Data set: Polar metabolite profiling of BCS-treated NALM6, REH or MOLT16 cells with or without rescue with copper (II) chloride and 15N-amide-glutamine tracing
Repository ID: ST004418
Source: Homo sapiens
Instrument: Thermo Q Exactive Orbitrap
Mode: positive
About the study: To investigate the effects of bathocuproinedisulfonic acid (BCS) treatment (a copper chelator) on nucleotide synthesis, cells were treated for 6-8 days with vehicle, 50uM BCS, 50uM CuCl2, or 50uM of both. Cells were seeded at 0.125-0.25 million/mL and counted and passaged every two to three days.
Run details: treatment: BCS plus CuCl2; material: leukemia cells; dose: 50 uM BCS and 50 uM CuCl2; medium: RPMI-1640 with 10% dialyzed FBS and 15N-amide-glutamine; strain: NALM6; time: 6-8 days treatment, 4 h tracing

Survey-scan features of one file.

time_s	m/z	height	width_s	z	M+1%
1198	354.778	7.9e5	11	-	-
1198	276.830	3.5e5	9	-	-
1198	436.724	3.1e5	9	-	-
1198	340.802	2.9e5	14	-	-
1198	356.777	2.8e5	11	-	-
1198	622.723	2.1e5	9	-	-
1198	234.839	1.4e5	9	-	-
1198	462.767	1.1e5	8	-	-
1198	576.698	9.8e4	6	-	-
1198	478.716	9.7e4	11	-	-
1198	362.810	8.6e4	11	-	-
1198	574.636	8.3e4	8	-	-
1198	302.808	8.2e4	11	-	-
1198	762.631	7.9e4	8	-	-
1198	620.661	7.9e4	9	-	-
1198	254.864	7.4e4	11	-	-
1198	720.616	7.2e4	8	-	-
1198	212.912	7.2e4	15	-	-
1198	642.643	6.8e4	11	-	-
